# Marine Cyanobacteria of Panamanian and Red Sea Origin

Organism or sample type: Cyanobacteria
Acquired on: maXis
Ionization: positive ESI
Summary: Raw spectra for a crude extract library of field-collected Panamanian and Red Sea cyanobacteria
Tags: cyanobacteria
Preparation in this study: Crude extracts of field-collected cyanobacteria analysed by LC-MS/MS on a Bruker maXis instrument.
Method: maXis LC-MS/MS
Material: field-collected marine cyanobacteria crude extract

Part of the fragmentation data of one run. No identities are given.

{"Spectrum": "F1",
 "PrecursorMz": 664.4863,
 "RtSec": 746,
 "peaks": [[440.2319,10000],[311.2592,9751],[661.4593,7948],[380.2043,7808],[545.4570,7170],[309.2418,5194],[278.1380,5156],[646.6531,4487],[264.2708,4452],[412.1875,4308],[552.3562,4273],[262.1412,4238],[389.1623,4238],[661.6380,4238],[273.1608,4203],[661.4983,4098],[492.3326,3850],[306.1314,3674],[334.2050,3674],[662.4683,3534],[214.1310,3461],[546.4602,3426],[407.2355,3250],[563.4871,3250],[553.3804,3109],[311.2904,3074],[216.1319,2967],[383.2256,2897],[312.2527,2862],[661.5712,2862],[232.1314,2790],[95.0872,2615],[281.2699,2615],[396.2416,2615],[662.5980,2615],[149.1298,2438]]}

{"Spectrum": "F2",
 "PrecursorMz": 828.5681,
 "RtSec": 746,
 "peaks": [[828.5608,10000],[768.5425,2705],[656.4088,2152],[826.5008,1107],[825.5278,1021],[146.1154,996],[545.2751,898],[824.6421,886],[291.2022,836],[313.3204,775],[374.1609,762],[613.1288,738],[158.9009,726],[544.2880,726],[664.4443,714],[717.4359,701],[769.5383,689],[496.2811,676],[203.1786,664],[340.3573,652],[657.4080,603],[275.1494,566],[375.1544,566],[433.3507,566],[464.3543,566],[682.4426,566],[825.7115,566],[328.1597,541],[824.2670,529],[506.3059,517],[747.5161,504],[770.5521,492],[826.6022,492],[627.4700,480],[825.6393,480]]}

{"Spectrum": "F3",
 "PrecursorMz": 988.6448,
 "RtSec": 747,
 "peaks": [[988.6327,10000],[985.6372,2747],[432.1975,2544],[986.6149,2229],[404.2093,1272],[375.1429,1260],[450.2231,1234],[929.6126,1184],[347.1498,1146],[927.6164,1133],[340.1889,1108],[335.1077,1096],[925.6003,1096],[535.4174,957],[509.2432,894],[986.7540,894],[820.5455,869],[243.1524,856],[573.3699,831],[868.6174,831],[433.2098,818],[872.5385,818],[307.1344,806],[270.1255,781],[347.1962,781],[119.0833,768],[431.1801,731],[153.0911,718],[308.1075,718],[406.1933,706],[149.1395,693],[334.2063,680],[928.6120,668],[329.1316,617],[357.1249,617],[387.1932,605]]}

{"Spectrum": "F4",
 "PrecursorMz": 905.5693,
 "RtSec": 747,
 "peaks": [[905.5571,10000],[902.5932,6113],[903.6031,3848],[349.1248,3760],[846.5176,1506],[901.5897,1329],[845.5475,1161],[303.1244,1102],[285.1173,1083],[406.1902,1083],[842.5699,1033],[331.1203,1024],[388.1771,974],[309.1239,945],[843.5832,906],[304.1237,778],[790.4760,778],[146.1169,768],[275.1332,689],[786.8972,689],[350.1251,679],[847.5737,679],[423.1886,659],[901.6826,659],[367.1370,649],[733.3997,630],[786.5204,620],[387.1702,600],[488.2430,600],[147.0373,591],[675.3876,581],[359.1905,571],[307.1936,561],[405.2035,561],[205.0797,532],[351.1292,532]]}

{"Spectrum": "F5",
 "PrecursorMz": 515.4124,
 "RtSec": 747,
 "peaks": [[515.4066,10000],[193.1191,7383],[237.1113,5005],[513.4152,2888],[194.1255,1578],[221.1357,620],[238.1109,599],[334.2240,569],[513.3537,420],[122.0934,410],[396.3391,390],[313.2713,380]]}

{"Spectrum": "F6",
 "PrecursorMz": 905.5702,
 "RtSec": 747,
 "peaks": [[905.5590,10000],[902.5944,6699],[903.6036,4158],[303.1199,2678],[349.1277,2576],[901.6179,1754],[842.5855,1530],[843.5857,1339],[845.5392,1236],[309.1334,1132],[331.1164,1080],[146.1179,916],[421.2602,908],[790.4725,899],[273.2072,891],[846.5270,881],[285.1124,864],[406.1811,847],[367.1414,795],[844.5486,743],[370.1735,717],[401.2622,700],[350.1277,692],[321.1317,665],[377.1962,657],[787.5497,657],[703.4300,648],[791.4639,631],[269.1234,605],[271.1271,588],[342.1789,588],[772.5541,588],[361.1885,553],[169.0925,544],[423.2060,544],[346.1673,527]]}

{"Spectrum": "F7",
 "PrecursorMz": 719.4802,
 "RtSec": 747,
 "peaks": [[719.4717,10000],[607.3419,2471],[717.5253,2294],[717.4915,1412],[608.3513,1224],[716.5366,1165],[717.4313,1106],[267.0823,1012],[463.2716,1012],[406.2654,1000],[553.2820,1000],[221.1150,977],[453.1724,930],[147.1195,906],[609.3600,906],[348.1474,894],[445.1577,823],[716.4162,788],[717.6852,741],[279.1183,718],[296.1752,718],[354.3707,718],[717.2977,718],[265.0714,706],[176.1102,682],[427.1926,682],[566.2781,682],[560.4408,647],[211.1428,623],[551.2799,623],[629.2673,612],[268.1565,600],[715.5153,588],[640.5392,576],[259.1637,565],[385.3495,565]]}

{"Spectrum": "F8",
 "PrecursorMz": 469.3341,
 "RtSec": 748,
 "peaks": [[469.3285,10000],[467.3693,3484],[466.4391,1290],[467.2485,1237],[370.4376,784],[179.1094,731],[146.1134,665],[395.3398,652],[467.1835,585],[429.3186,545],[466.3249,545],[451.3666,518]]}

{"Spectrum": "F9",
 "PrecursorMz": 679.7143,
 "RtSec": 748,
 "peaks": [[340.3579,10000],[667.2672,3328],[341.3592,1890],[607.2469,1573],[565.2016,696],[635.2466,610],[593.1987,492],[603.4576,480],[493.1847,451],[549.2055,432],[507.1947,427],[519.1899,378],[342.3628,364],[677.4774,318],[625.2176,311],[521.2070,304],[575.1832,294],[520.1642,289],[520.2082,210],[154.1237,200],[465.3299,198],[487.2080,198],[668.2712,188],[545.4440,171],[311.2587,169],[509.1677,169],[557.2252,169],[363.2081,166],[483.2009,166],[624.4730,166],[547.2264,164],[548.1982,164],[677.5818,161],[319.9563,149],[667.5596,149],[133.0983,147]]}

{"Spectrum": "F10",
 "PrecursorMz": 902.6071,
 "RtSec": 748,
 "peaks": [[902.5993,10000],[900.5964,5024],[899.5919,4646],[349.1257,3325],[367.1401,1771],[840.5664,1603],[845.5345,1554],[331.1186,1473],[423.1939,1305],[839.5833,1281],[406.1889,1208],[842.5736,1160],[285.1075,1087],[785.5125,870],[314.1756,822],[257.1142,773],[350.1305,749],[369.1667,741],[479.2610,724],[593.3380,717],[308.1569,709],[358.1675,709],[843.5744,709],[786.4993,692],[315.1790,684],[342.1694,676],[321.1358,668],[313.1041,620],[407.1982,620],[221.1564,612],[414.2574,612],[469.3213,612],[239.1103,604],[318.1658,604],[368.1445,604],[519.3558,596]]}

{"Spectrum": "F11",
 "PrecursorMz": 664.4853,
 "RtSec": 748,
 "peaks": [[664.4764,10000],[264.2704,3044],[661.4847,2856],[662.5045,2698],[311.2592,2656],[545.4501,1722],[646.6528,1669],[440.2325,1602],[661.5748,1415],[279.1461,1349],[396.2359,1349],[278.1420,1228],[219.2116,1215],[316.1924,1202],[383.2181,1161],[552.3553,1148],[392.1832,1135],[412.2216,1135],[217.1888,1121],[309.2389,1121],[121.0995,1108],[553.3562,1082],[334.2009,1068],[216.1382,1041],[372.2546,1041],[380.2076,1028],[627.3788,1014],[313.2701,988],[187.1028,961],[496.2734,921],[662.3622,828],[290.2122,814],[172.1318,801],[510.3438,801],[165.0924,788],[565.8901,788]]}

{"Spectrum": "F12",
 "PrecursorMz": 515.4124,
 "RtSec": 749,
 "peaks": [[515.4062,10000],[193.1185,5264],[237.1106,4844],[194.1221,1674],[513.4056,1486],[238.1093,722],[395.3897,638],[315.1400,627],[512.4177,607],[513.3488,586],[137.1026,513],[271.1558,481],[448.2852,471]]}

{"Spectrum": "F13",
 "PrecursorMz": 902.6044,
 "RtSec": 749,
 "peaks": [[902.5972,10000],[349.1299,3267],[900.5889,2908],[899.5980,2307],[845.5402,1517],[321.1331,1461],[331.1151,1193],[842.5684,1087],[303.1246,1002],[846.5449,917],[360.1835,812],[406.1881,776],[370.1613,720],[787.5138,706],[309.1335,670],[367.1386,656],[839.5714,656],[843.5798,656],[408.2078,628],[782.5439,621],[388.2545,607],[520.3186,593],[425.2103,586],[377.1924,579],[303.1743,572],[791.4755,572],[237.1108,558],[305.1365,558],[257.1211,551],[258.1195,551],[324.1589,551],[670.4256,551],[362.1578,544],[371.1629,529],[328.1545,515],[494.3201,515]]}

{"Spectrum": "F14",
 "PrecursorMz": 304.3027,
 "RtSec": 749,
 "peaks": [[304.3001,10000],[212.2364,1076]]}

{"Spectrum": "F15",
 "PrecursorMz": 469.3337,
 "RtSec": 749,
 "peaks": [[469.3307,10000],[467.3665,2067],[209.1907,627],[431.3372,530],[453.4277,433],[391.1951,411]]}

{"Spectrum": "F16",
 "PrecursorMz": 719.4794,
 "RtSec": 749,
 "peaks": [[719.4725,10000],[716.5166,1509],[267.0880,1404],[717.4910,1279],[717.5131,1165],[717.5301,1147],[607.3489,1024],[716.4352,829],[348.1409,821],[221.0843,812],[279.1566,803],[662.4631,803],[285.0973,732],[438.2423,706],[240.1015,671],[661.4690,671],[184.0710,662],[275.1501,645],[277.0767,618],[549.3400,609],[277.2489,583],[716.6885,583],[608.3585,574],[141.1294,547],[389.2034,547],[609.3575,547],[609.2308,538],[717.2912,538],[421.3183,521],[247.0603,512],[265.0723,512],[476.3963,512],[103.0756,503],[219.0761,503],[262.1802,503],[437.2224,503]]}

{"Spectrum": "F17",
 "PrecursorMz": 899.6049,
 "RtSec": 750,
 "peaks": [[899.5979,10000],[349.1254,5049],[897.6217,4023],[360.1839,3423],[842.5758,3250],[407.1872,3115],[896.6137,2727],[823.5638,2534],[839.5865,2321],[462.2313,2205],[406.1854,2108],[733.4818,2108],[388.1736,1953],[728.4373,1818],[845.5405,1760],[331.1180,1741],[370.1574,1741],[670.4218,1721],[339.2347,1625],[343.1637,1625],[303.1181,1548],[358.1657,1548],[844.5995,1509],[423.2001,1489],[783.5567,1489],[421.2570,1470],[787.4597,1450],[704.0511,1432],[729.3986,1432],[285.1096,1373],[843.5818,1354],[331.1897,1334],[342.1696,1334],[727.4938,1334],[405.1864,1315],[314.1686,1296]]}

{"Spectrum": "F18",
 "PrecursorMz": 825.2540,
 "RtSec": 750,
 "peaks": [[825.2457,10000],[823.2446,5791],[807.2343,5479],[747.2089,3401],[808.2386,3088],[745.2141,2915],[805.2374,2296],[748.2156,2264],[749.2097,2115],[823.5498,1622],[822.5509,1567],[746.2172,1473],[821.5369,1387],[775.1998,1379],[809.2291,1379],[763.1810,1277],[821.5880,1246],[705.1613,1207],[608.2488,1191],[773.2095,1058],[776.2003,1050],[774.2066,1035],[656.4032,1011],[806.2338,1011],[731.1609,1003],[768.5341,1003],[610.2441,941],[540.1823,886],[670.2420,878],[632.1453,862],[633.1416,839],[283.1187,831],[566.2070,815],[765.1867,807],[121.1013,784],[643.2484,784]]}

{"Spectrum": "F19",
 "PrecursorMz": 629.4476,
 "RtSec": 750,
 "peaks": [[629.4405,10000],[627.4585,1510],[317.1721,1487],[626.4653,1020],[627.3202,839],[318.1752,648],[373.2014,535],[296.3079,389],[626.8698,383],[373.2899,378],[623.1259,372],[263.1207,349],[409.3027,338],[169.0791,332],[581.3687,332],[623.9354,332],[627.5674,332],[312.3105,321],[470.3546,321],[313.2718,316],[625.4342,310],[626.3134,276],[256.1160,253],[627.2761,253],[123.1179,242],[500.2361,237],[582.4390,225],[613.4461,225],[626.4324,214]]}

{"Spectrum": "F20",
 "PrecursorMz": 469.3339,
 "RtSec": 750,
 "peaks": [[467.3300,10000],[467.3695,5304],[230.2533,4419],[121.1188,4353],[312.3183,3537],[466.2330,3060],[466.3991,2789],[226.1806,2585],[467.1137,2585]]}

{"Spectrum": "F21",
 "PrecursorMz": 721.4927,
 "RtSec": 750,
 "peaks": [[719.4687,10000],[221.0799,2466],[549.3348,1904],[267.0844,1789],[285.0920,1697],[239.0930,1353],[661.4652,1353],[348.1375,1262],[607.3424,1078],[589.3465,1066],[279.1614,895],[193.0878,883],[408.3032,860],[495.2151,849],[550.3389,814],[203.0660,768],[259.1657,768],[717.4839,768],[247.0551,734],[146.1219,723],[283.0802,723],[543.6811,723],[553.2899,723],[664.4792,723],[718.2873,711],[304.1543,700],[265.0711,688],[391.2935,688],[447.3517,677],[647.2086,677],[719.7283,677],[266.1619,665],[194.1292,631],[258.1436,619],[660.4543,619],[437.2178,597]]}

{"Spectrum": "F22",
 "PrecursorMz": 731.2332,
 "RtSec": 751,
 "peaks": [[731.2250,10000],[713.2153,5464],[729.2266,4600],[653.1879,3552],[711.2114,2959],[651.1857,2520],[729.5175,2325],[671.1705,2209],[609.1511,2094],[652.2039,1860],[712.2202,1835],[565.1407,1744],[679.1837,1705],[622.3882,1576],[593.1509,1564],[484.2166,1460],[639.1452,1460],[521.2078,1434],[611.1439,1421],[637.1403,1370],[654.2053,1356],[681.2017,1344],[564.1511,1318],[122.0930,1305],[728.5218,1279],[729.7109,1215],[727.5254,1202],[536.2402,1188],[728.7049,1176],[669.1714,1137],[184.0732,1085],[567.1374,1085],[650.2966,1085],[619.1303,1047],[670.1884,1047],[552.1443,1033]]}

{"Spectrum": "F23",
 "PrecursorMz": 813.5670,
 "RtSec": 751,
 "peaks": [[813.5576,10000],[753.5413,2505],[756.5475,2167],[811.5709,2070],[706.5264,1749],[305.1032,1605],[336.2222,1396],[704.4283,1349],[290.1778,1284],[647.3734,1252],[757.5218,1236],[334.1602,1204],[362.1636,1188],[235.1010,1172],[541.4078,1140],[532.2905,1124],[589.2996,1108],[809.5139,1108],[305.1457,1091],[733.5607,1091],[624.4330,1075],[625.4464,1075],[810.7360,1075],[100.0351,1043],[184.0705,1011],[590.2786,1011],[683.4453,995],[188.0829,979],[461.8960,979],[534.2853,979],[594.4030,979],[641.3971,963],[810.5970,963],[276.1432,931],[755.5545,931],[379.1985,915]]}

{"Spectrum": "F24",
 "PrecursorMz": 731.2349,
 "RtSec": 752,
 "peaks": [[729.2263,10000],[713.2114,9918],[711.2164,6558],[653.1917,5312],[679.1920,3963],[712.2183,3693],[651.1947,3662],[609.1467,3430],[565.1427,3128],[681.1885,2835],[728.5190,2794],[714.2172,2615],[639.1394,2605],[611.1452,2542],[593.1446,2343],[654.1962,2343],[671.1708,2323],[727.5189,2134],[612.1539,1987],[728.6982,1956],[652.1979,1872],[637.1345,1851],[563.1432,1779],[595.1516,1779],[492.3278,1694],[610.1446,1569],[669.1738,1517],[655.2051,1485],[701.5150,1433],[729.6010,1412],[539.1305,1318],[729.5158,1307],[621.1279,1276],[680.1954,1234],[594.1566,1161],[581.1469,1067]]}

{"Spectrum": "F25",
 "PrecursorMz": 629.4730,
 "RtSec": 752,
 "peaks": [[629.4707,10000],[317.1700,3591],[627.4539,2781],[627.3120,709],[625.4462,646],[627.5544,618],[626.5347,609],[318.1761,591],[373.1938,573],[610.4863,573],[110.0631,527],[626.4674,527],[175.1029,518],[304.0779,518],[351.2523,454],[319.1738,436],[309.1678,418],[318.2136,418],[529.3975,409],[313.2770,391],[457.3655,391],[616.5841,391],[122.0923,382],[501.2216,373]]}

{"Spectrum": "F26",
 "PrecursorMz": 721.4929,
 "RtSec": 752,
 "peaks": [[721.4839,10000],[719.4706,8999],[267.0842,2620],[221.0769,2583],[718.5026,1637],[249.0783,1022],[239.0920,946],[661.4587,927],[268.0964,899],[549.3452,899],[265.0731,880],[659.4568,795],[323.2972,776],[489.3821,776],[176.0779,757],[247.0542,757],[607.3424,738],[717.5427,710],[326.0781,700],[335.2105,700],[193.0897,681],[348.1480,681],[718.6561,672],[151.1482,662],[389.2336,643],[718.2899,634],[136.0903,624],[285.0950,624],[509.3796,624],[513.3932,624],[436.2898,615],[610.3644,615],[222.0824,587],[718.7080,587],[203.0741,577],[490.3575,568]]}

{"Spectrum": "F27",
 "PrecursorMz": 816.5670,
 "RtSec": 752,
 "peaks": [[816.5572,10000],[813.5589,4194],[323.1111,3665],[814.5553,3557],[259.0968,3325],[305.1008,2981],[759.4977,2700],[647.3724,1890],[277.1073,1559],[760.5076,1121],[756.5468,1107],[231.1024,1049],[283.1181,1049],[305.1591,948],[644.4117,927],[707.3949,927],[379.1777,920],[324.1176,912],[705.4305,826],[704.4391,804],[265.1045,797],[380.1738,797],[287.0847,783],[288.0978,733],[524.3596,718],[761.5078,682],[757.5447,668],[237.1146,646],[344.1489,646],[753.5273,632],[139.1114,625],[362.1535,625],[645.4028,611],[591.3180,596],[641.3951,596],[754.5148,596]]}

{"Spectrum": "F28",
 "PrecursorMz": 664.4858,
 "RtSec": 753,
 "peaks": [[664.4766,10000],[662.4963,4644],[552.3492,1727],[324.1414,1423],[262.2523,1276],[264.2693,1276],[278.1391,1207],[227.2009,1146],[550.3762,1111],[646.6358,1085],[242.1167,1068],[436.2657,1042],[661.4857,1042],[440.2205,1024],[510.3411,972],[662.5849,929],[260.1296,911],[492.3327,842],[250.2540,764],[553.3679,746],[380.2042,738],[493.3361,738],[165.1260,720],[420.3129,720],[288.1230,712],[228.2120,703],[392.2833,703],[661.4047,703],[662.6244,668],[390.2682,642],[234.1501,625],[257.2378,625],[265.2696,616],[508.3569,616],[268.1418,599],[334.2014,599]]}

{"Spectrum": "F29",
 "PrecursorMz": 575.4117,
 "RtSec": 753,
 "peaks": [[575.4055,10000],[573.4446,1693],[573.3979,1404],[539.4317,1183],[573.5018,851],[318.2079,596],[151.1191,587],[295.1908,570],[433.3013,562],[540.4292,553],[134.1078,528],[135.1109,519],[348.2707,493],[409.2567,485],[211.1289,460],[323.2278,366],[571.5273,357],[455.3311,349],[535.2880,349],[572.4463,349],[544.4493,341],[146.1197,332],[291.1890,323]]}

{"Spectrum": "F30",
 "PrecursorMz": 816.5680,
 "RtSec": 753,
 "peaks": [[816.5576,10000],[323.1133,7837],[814.5532,5034],[813.5556,4231],[305.1021,4065],[759.4970,2878],[259.0959,2219],[287.0892,2095],[754.5306,1880],[277.1071,1754],[756.5409,1602],[760.5025,1575],[231.1030,1539],[445.2571,1082],[757.5432,1005],[647.3756,992],[237.1115,957],[379.1758,922],[324.1169,916],[644.4130,887],[261.1126,874],[306.1074,874],[594.4025,846],[380.1720,798],[591.3182,798],[702.4349,798],[437.2597,777],[707.3940,777],[761.5119,721],[283.1151,701],[699.4698,687],[565.3800,659],[708.4045,652],[265.1096,624],[648.3884,624],[405.2593,576]]}

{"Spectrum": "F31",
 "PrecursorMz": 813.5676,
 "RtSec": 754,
 "peaks": [[813.5579,10000],[756.5309,3801],[323.1117,3567],[753.5441,3389],[759.5026,3044],[362.1591,2328],[305.1510,2052],[755.5599,1956],[644.4102,1791],[379.1729,1681],[305.1021,1598],[184.0723,1570],[277.1032,1556],[316.1535,1556],[704.4333,1543],[350.1659,1528],[754.5256,1501],[641.4079,1364],[146.1164,1240],[532.2892,1240],[333.1576,1226],[642.3970,1226],[274.1438,1212],[757.5376,1212],[624.4315,1171],[701.4325,1116],[347.2073,1061],[347.1109,1033],[732.5478,1019],[317.1551,1005],[702.4293,1005],[275.1049,978],[417.2773,978],[275.0540,964],[706.5271,964],[810.7870,964]]}

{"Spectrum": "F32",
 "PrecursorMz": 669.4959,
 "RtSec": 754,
 "peaks": [[669.4877,10000],[667.4929,1788],[268.1547,1569],[666.4805,1478],[414.1902,1239],[667.5877,1208],[218.1168,1059],[667.3787,959],[560.3533,909],[264.2631,869],[380.1923,789],[350.2080,779],[469.3120,769],[430.2083,759],[667.4333,719],[313.2746,699],[474.3696,679],[389.2559,640],[298.0945,620],[341.2408,609],[133.1079,599],[412.1828,599],[497.4195,599],[277.2154,569],[665.4826,569],[187.1148,549],[667.6479,540],[269.1625,490],[329.1507,470],[667.3244,470],[145.0377,460],[185.1210,460],[311.2908,450],[591.4617,450],[383.2155,439],[413.2022,439]]}

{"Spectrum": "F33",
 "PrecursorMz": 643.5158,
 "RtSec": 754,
 "peaks": [[643.5104,10000],[641.4597,1727],[640.6225,1624],[297.1913,1466],[313.2717,1453],[177.0910,1309],[641.3349,1309],[296.1860,1217],[640.5089,1217],[277.1790,1204],[350.2366,1021],[184.0596,995],[640.4570,864],[179.0862,851],[293.1749,825],[335.2146,798],[146.1120,772],[362.1622,772],[414.2811,772],[265.1281,759],[371.2248,733],[611.4666,681],[641.2267,668],[409.2898,654],[333.1985,641],[510.3926,628],[110.0618,615],[309.2056,615],[477.1792,615],[255.1256,602],[641.6212,576],[202.0637,550],[405.2643,550],[264.2815,536],[599.4240,536],[314.2013,524]]}

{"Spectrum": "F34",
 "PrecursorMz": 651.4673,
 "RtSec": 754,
 "peaks": [[651.4619,10000],[284.2952,5830],[632.6373,4126],[266.2854,3105],[649.5002,3054],[262.2518,2107],[339.1941,1852],[285.2978,1764],[648.4853,1428],[633.6395,1377],[254.2859,1181],[378.2368,1115],[649.4463,1050],[302.3044,1013],[317.1794,962],[634.6373,955],[615.6338,875],[595.2475,831],[280.2649,823],[111.1176,758],[339.2484,692],[240.2715,656],[267.2902,620],[97.1002,612],[340.2578,605],[263.2599,598],[115.0864,591],[155.1035,591],[121.1003,576],[336.2176,554],[313.2706,532],[331.3458,532],[379.2332,532],[390.3658,525],[283.2605,503],[157.1013,496]]}

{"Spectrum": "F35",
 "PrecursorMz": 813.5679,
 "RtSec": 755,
 "peaks": [[813.5597,10000],[362.1602,4324],[756.5376,3701],[753.5375,3594],[323.1118,3540],[644.4056,2454],[645.4159,2255],[699.4744,2175],[259.0956,2148],[305.1023,1843],[625.4239,1843],[277.1117,1698],[360.1485,1472],[417.2719,1432],[293.1756,1420],[445.2530,1393],[306.1312,1300],[642.4047,1260],[705.4372,1220],[290.1742,1194],[704.4329,1154],[757.5373,1154],[361.1502,1141],[380.1801,1141],[146.1167,1127],[363.1646,1127],[307.1131,1114],[810.6912,1114],[565.3771,1101],[159.1219,1088],[702.4429,1088],[759.4968,1088],[314.1387,1074],[701.4358,1048],[735.5605,1035],[277.1510,1021]]}

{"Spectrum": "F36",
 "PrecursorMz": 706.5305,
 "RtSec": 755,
 "peaks": [[706.5241,10000],[306.1357,2045],[702.5115,1973],[482.2699,1757],[418.2606,1451],[703.5134,1420],[517.3539,1371],[594.3972,1283],[627.4560,1155],[315.1920,1122],[260.1213,1050],[352.1380,922],[146.1140,866],[374.2754,834],[316.1205,818],[704.6017,818],[595.3971,802],[313.2722,794],[370.1474,754],[461.3103,721],[436.2629,714],[704.5034,706],[438.2899,690],[326.1566,682],[288.1213,666],[307.1377,657],[437.2671,649],[472.3603,649],[702.6816,649],[518.3709,626],[252.1631,617],[376.2479,609],[628.4627,594],[308.1459,577],[335.1375,561],[372.2448,561]]}

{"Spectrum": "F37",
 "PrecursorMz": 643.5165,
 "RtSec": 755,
 "peaks": [[643.5106,10000],[641.5056,2338],[641.3340,2249],[641.4696,1432],[640.6251,1197],[184.0630,1040],[406.2195,1006],[207.1392,973],[293.1671,884],[641.5680,850],[128.1106,839],[310.3464,794],[640.3268,772],[178.0846,750],[161.0898,716],[137.1322,671],[600.4857,671],[140.1120,660],[212.1206,649],[488.3795,649],[343.3425,638],[296.1876,570],[409.2961,559],[640.4901,559],[227.1197,548],[630.6123,548],[227.1979,537],[640.4359,537],[137.0982,526],[357.2120,526],[412.2846,515],[282.3233,492],[131.0939,470],[378.2191,459],[333.2050,447],[389.2560,447]]}

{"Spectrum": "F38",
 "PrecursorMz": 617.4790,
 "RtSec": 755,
 "peaks": [[361.2322,10000],[177.0886,8602],[615.4539,7523],[469.3527,4911],[450.2951,3738],[193.1259,3694],[614.4519,3694],[338.2320,3558],[313.2760,3424],[315.1963,3424],[615.3151,3107],[316.2025,3063],[109.0289,2927],[194.1290,2702],[337.2390,2702],[100.0722,2613],[131.0846,2613],[185.1331,2613],[277.2226,2613],[360.2428,2613],[175.1588,2568],[339.2752,2568],[409.2720,2523],[614.3892,2523],[339.1681,2387],[382.2696,2297],[519.3704,2162],[291.1907,2072],[583.4536,1937],[470.3507,1802],[501.4050,1757],[611.6964,1757],[249.1514,1712]]}

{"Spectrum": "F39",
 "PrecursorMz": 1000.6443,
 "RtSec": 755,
 "peaks": [[1000.6355,10000],[942.6255,1445],[444.1969,1356],[997.6948,1223],[940.6187,1028],[998.7127,913],[136.1071,860],[501.2602,860],[426.2027,780],[997.6542,762],[941.6434,745],[998.6739,718],[337.1137,620],[519.3605,585],[794.0783,576],[372.0988,523],[522.2107,514],[398.1972,488],[880.5801,452],[996.6949,434],[767.4533,425],[286.0075,417],[888.4997,417],[380.1870,390],[455.2668,390],[416.1996,381],[350.1750,372],[462.2141,372],[998.5259,372],[399.1842,363],[472.2461,355],[829.4917,346]]}

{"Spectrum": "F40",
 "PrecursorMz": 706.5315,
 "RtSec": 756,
 "peaks": [[706.5262,10000],[482.2759,3484],[594.4020,3364],[306.1351,2323],[436.2706,2281],[370.1491,2089],[324.1430,2000],[438.2826,1744],[483.2778,1677],[595.4041,1636],[703.5118,1172],[702.5175,1166],[260.1304,1078],[280.1564,1036],[548.3857,1005],[288.1218,989],[352.1402,979],[437.2761,964],[326.1632,958],[627.4561,911],[334.1302,859],[596.4031,734],[146.1176,687],[418.2623,667],[316.1174,646],[704.5093,635],[307.1351,594],[262.1465,526],[235.1293,505],[162.1068,500],[484.2778,495],[439.2939,474],[289.1246,469],[313.2741,469],[315.1924,458],[291.2742,453]]}
